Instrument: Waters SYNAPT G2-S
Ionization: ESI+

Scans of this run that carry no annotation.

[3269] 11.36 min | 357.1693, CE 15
196.0579:10
199.9214:100
206.0968:6
210.0931:4
257.8372:8
265.8716:6
274.3085:8
324.1613:8
335.1707:5
342.8584:19

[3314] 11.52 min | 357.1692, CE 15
82.0667:25
142.0959:25
164.1712:57
220.9372:23
223.2065:21
253.8941:22
264.3255:57
340.2878:61
353.7268:100
354.0392:25

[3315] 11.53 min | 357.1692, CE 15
118.8344:54
150.1237:29
217.0992:100
227.1033:38
263.8384:34
272.9167:58
321.9098:31
338.2155:75
341.2326:29
350.2896:74

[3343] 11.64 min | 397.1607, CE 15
129.8497:72
137.0098:68
173.1550:53
216.0203:51
220.9890:65
223.0718:69
321.7828:67
362.1442:48
392.4672:100
397.1615:85

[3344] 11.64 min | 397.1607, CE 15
119.0853:20
120.0007:26
145.9589:41
291.2572:23
320.9302:18
331.6628:28
331.9712:24
350.1775:100
376.2801:27
397.1600:77

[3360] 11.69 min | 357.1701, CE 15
55.0250:69
67.0936:88
129.9350:77
242.2822:65
261.1599:80
276.8483:57
289.0948:77
323.2086:100
323.2192:62
351.3280:57

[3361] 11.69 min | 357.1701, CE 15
94.0635:26
105.0704:27
139.9961:35
162.8084:85
216.1133:100
252.7575:23
257.1524:32
338.2487:19

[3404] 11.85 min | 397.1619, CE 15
179.0365:17
216.0043:19
239.2700:19
251.1629:16
289.8155:17
309.6855:18
357.0788:24
369.9121:19
373.1252:21
397.1614:100

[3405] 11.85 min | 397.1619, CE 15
119.0867:51
145.0867:27
171.1155:17
183.0278:19
230.0073:18
239.9733:43
336.1156:26
350.7648:19
355.2903:17
397.1618:100

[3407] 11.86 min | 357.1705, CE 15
90.9754:33
138.9784:26
170.9283:29
179.0321:48
221.8054:42
257.1117:32
278.2538:64
285.1633:100
305.1872:61
322.2737:31

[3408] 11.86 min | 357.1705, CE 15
93.0706:7
105.8830:100
124.8600:35
137.0635:9
189.1365:6
196.0333:5
254.0818:5
255.1406:5
338.2112:23
345.6840:7

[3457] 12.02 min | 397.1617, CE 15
71.0035:58
134.9933:100
135.1435:41
137.0072:33
226.2268:49
236.7856:42
310.8874:41
355.7575:39
384.2844:48
397.1595:55

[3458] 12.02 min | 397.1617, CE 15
119.1243:75
134.9934:20
179.0355:36
195.0340:30
197.0414:32
255.0644:29
276.0128:34
296.0948:20
389.8076:36
397.1637:100

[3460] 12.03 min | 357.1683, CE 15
174.9108:83
193.8135:31
234.9349:91
242.9256:37
245.1749:54
255.8047:33
262.9388:33
309.6909:37
340.0491:60
345.7496:100

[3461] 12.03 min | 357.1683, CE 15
170.0915:100
179.0326:32
183.1639:53
190.1628:30
195.0278:40
264.2847:45
305.8611:49
339.1407:42
339.2112:38
339.2443:57

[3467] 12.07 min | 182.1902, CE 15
73.8917:28
106.0912:28
124.1088:50
128.1563:26
133.0126:26
139.9081:35
143.0893:26
161.8539:25
176.1451:33
182.1917:100

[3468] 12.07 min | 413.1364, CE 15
129.1266:3
137.0840:5
158.0011:4
159.1499:100
159.2011:3
172.8395:7
174.0894:8
220.0932:4
297.8859:3
364.1942:4

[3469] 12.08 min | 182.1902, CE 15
61.3328:93
137.0097:67
167.0216:77
182.1889:100

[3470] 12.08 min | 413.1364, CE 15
252.9447:23
282.2730:30
302.9805:31
319.1409:28
339.6544:100
353.9116:49
395.2700:26

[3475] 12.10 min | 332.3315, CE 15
52.9406:28
101.8801:57
113.0481:43
124.0868:32
226.0439:37
237.9823:30
247.0377:37
292.8288:28
310.7353:43
332.3310:100

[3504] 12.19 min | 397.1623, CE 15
109.0550:30
148.1523:17
187.8947:91
266.7938:100
312.0521:29
367.7532:14
372.3960:24
374.4330:22
389.8975:16
397.1679:38

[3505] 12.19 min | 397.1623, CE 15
72.0925:49
100.0814:37
179.0362:60
195.0307:45
213.0402:42
250.0729:58
359.2205:75
365.2627:100
389.8698:40
397.1617:91

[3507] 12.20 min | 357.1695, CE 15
107.0873:23
133.9425:30
135.8762:27
143.9684:33
153.8769:40
179.0354:52
230.9789:100
263.1802:25
308.3477:40
330.9109:35

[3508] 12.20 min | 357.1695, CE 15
65.0904:100
143.0435:27
168.9254:24
182.8927:11
219.1160:18
236.1366:22
237.0756:13
260.2351:19
266.1254:24
298.3466:12

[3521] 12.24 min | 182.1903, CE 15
75.0267:19
75.8886:12
79.0552:18
94.1314:13
100.1123:14
107.0760:11
162.9094:15
179.0391:18
180.1738:14
182.1897:100

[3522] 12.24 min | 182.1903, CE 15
75.0248:100
83.0843:70
96.1108:57
111.9243:69
166.0779:77
182.1880:60

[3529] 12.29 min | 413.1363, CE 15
51.9890:40
81.1565:100
290.4082:96
338.2226:50

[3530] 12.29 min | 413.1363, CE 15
219.0654:89
308.7910:100
328.9650:100
335.2619:84

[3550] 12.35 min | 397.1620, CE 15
117.0596:54
121.0143:41
179.0307:34
286.0956:41
289.7258:63
305.6894:38
305.7049:38
322.2260:80
388.4106:36
397.1612:100

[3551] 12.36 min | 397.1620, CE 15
121.0131:55
178.9694:13
179.0315:27
179.0373:17
257.3088:11
274.7699:75
279.6994:53
314.9080:100
317.9364:18
397.1595:66
